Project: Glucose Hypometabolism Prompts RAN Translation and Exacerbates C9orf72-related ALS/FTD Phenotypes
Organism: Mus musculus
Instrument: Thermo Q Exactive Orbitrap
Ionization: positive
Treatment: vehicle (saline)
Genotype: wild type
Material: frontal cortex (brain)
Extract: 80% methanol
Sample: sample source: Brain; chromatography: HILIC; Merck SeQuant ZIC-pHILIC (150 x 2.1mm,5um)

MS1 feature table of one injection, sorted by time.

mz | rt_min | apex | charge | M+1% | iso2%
372.221 | 2.18 | 4.4e4 | - | - | -
275.148 | 2.18 | 4.3e4 | - | - | -
416.247 | 2.18 | 4.3e4 | - | - | -
262.164 | 2.18 | 3.8e4 | - | - | -
236.148 | 2.20 | 4.5e5 | 1 | 13 | -
113.059 | 2.20 | 2.2e5 | - | - | -
173.080 | 2.20 | 2.1e5 | - | - | -
214.179 | 2.20 | 2.0e5 | - | - | -
400.288 | 2.20 | 1.9e5 | 1 | 21 | -
175.132 | 2.20 | 1.2e5 | - | - | -
200.164 | 2.20 | 9.5e4 | - | - | -
696.434 | 2.20 | 6.3e4 | - | - | -
289.140 | 2.20 | 5.7e4 | - | - | -
260.148 | 2.20 | 5.5e4 | - | - | -
155.070 | 2.20 | 5.1e4 | - | - | -
254.210 | 2.20 | 4.4e4 | - | - | -
286.236 | 2.20 | 4.4e4 | - | - | -
202.143 | 2.20 | 4.0e4 | - | - | -
211.168 | 2.20 | 3.4e4 | - | - | -
302.267 | 2.23 | 1.3e5 | - | - | -
383.262 | 2.23 | 1.3e5 | - | - | -
249.168 | 2.23 | 1.1e5 | - | - | -
196.169 | 2.23 | 8.6e4 | - | - | -
240.195 | 2.23 | 7.6e4 | - | - | -
243.206 | 2.23 | 7.5e4 | - | - | -
115.075 | 2.23 | 6.4e4 | - | - | -
328.195 | 2.23 | 6.1e4 | - | - | -
211.132 | 2.23 | 5.8e4 | - | - | -
254.174 | 2.23 | 5.8e4 | - | - | -
220.169 | 2.23 | 5.2e4 | - | - | -
272.133 | 2.23 | 4.7e4 | - | - | -
232.145 | 2.23 | 4.1e4 | - | - | -
229.142 | 2.23 | 4.1e4 | - | - | -
155.106 | 2.23 | 3.8e4 | - | - | -
285.145 | 2.23 | 3.8e4 | - | - | -
156.076 | 2.23 | 3.6e4 | - | - | -
318.190 | 2.23 | 3.5e4 | - | - | -
564.356 | 2.25 | 1.8e5 | 1 | 30 | -
296.169 | 2.25 | 1.6e5 | - | - | -
208.169 | 2.25 | 1.5e5 | - | - | -
261.132 | 2.25 | 1.2e5 | - | - | -
608.382 | 2.25 | 1.2e5 | 1 | 32 | -
652.409 | 2.25 | 9.7e4 | - | - | -
206.153 | 2.25 | 8.0e4 | - | - | -
284.169 | 2.25 | 7.1e4 | - | - | -
240.180 | 2.25 | 7.1e4 | - | - | -
224.163 | 2.25 | 6.4e4 | - | - | -
185.114 | 2.25 | 6.2e4 | - | - | -
309.236 | 2.25 | 5.7e4 | - | - | -
405.244 | 2.25 | 5.7e4 | - | - | -
279.143 | 2.25 | 5.6e4 | - | - | -
150.127 | 2.25 | 5.1e4 | - | - | -
218.153 | 2.25 | 4.3e4 | - | - | -
246.169 | 2.25 | 4.2e4 | - | - | -
227.163 | 2.25 | 3.9e4 | - | - | -
234.148 | 2.25 | 3.9e4 | - | - | -
177.127 | 2.25 | 2.8e4 | - | - | -
347.202 | 2.27 | 3.9e5 | 1 | 16 | -
299.160 | 2.27 | 2.9e5 | - | - | -
191.127 | 2.27 | 1.7e5 | - | - | -
194.153 | 2.27 | 1.2e5 | - | - | -
208.154 | 2.27 | 1.2e5 | - | - | -
301.124 | 2.27 | 5.2e4 | - | - | -
226.158 | 2.27 | 4.7e4 | - | - | -
228.159 | 2.27 | 4.5e4 | - | - | -
232.190 | 2.27 | 3.3e4 | - | - | -
176.143 | 2.27 | 3.2e4 | - | - | -
520.331 | 2.29 | 2.7e5 | 1 | 25 | -
240.143 | 2.29 | 9.9e4 | - | - | -
210.148 | 2.29 | 8.1e4 | - | - | -
212.200 | 2.29 | 6.2e4 | - | - | -
173.164 | 2.29 | 5.9e4 | - | - | -
249.085 | 2.29 | 5.3e4 | - | - | -
227.103 | 2.29 | 5.0e4 | - | - | -
237.169 | 2.29 | 3.9e4 | - | - | -
223.168 | 2.29 | 3.9e4 | - | - | -
206.117 | 2.29 | 3.2e4 | - | - | -
216.195 | 2.31 | 2.2e5 | - | - | -
304.283 | 2.31 | 1.7e5 | 1 | 21 | -
270.190 | 2.31 | 1.0e5 | - | - | -
236.164 | 2.31 | 9.1e4 | - | - | -
223.117 | 2.31 | 5.2e4 | - | - | -
179.127 | 2.31 | 5.1e4 | - | - | -
244.130 | 2.31 | 5.0e4 | - | - | -
192.137 | 2.31 | 4.9e4 | - | - | -
251.138 | 2.31 | 4.5e4 | - | - | -
226.143 | 2.31 | 3.9e4 | - | - | -
217.154 | 2.31 | 3.8e4 | - | - | -
218.138 | 2.31 | 3.4e4 | - | - | -
181.169 | 2.33 | 4.5e5 | 1 | 13 | -
476.304 | 2.33 | 4.2e5 | 1 | 26 | -
180.101 | 2.33 | 2.0e5 | - | - | -
172.132 | 2.33 | 1.5e5 | - | - | -
198.184 | 2.33 | 7.5e4 | - | - | -
170.153 | 2.33 | 6.5e4 | - | - | -
204.138 | 2.33 | 5.0e4 | - | - | -
83.062 | 2.33 | 4.4e4 | - | - | -
206.138 | 2.33 | 4.0e4 | - | - | -
183.101 | 2.33 | 3.8e4 | - | - | -
253.226 | 2.33 | 3.7e4 | - | - | -
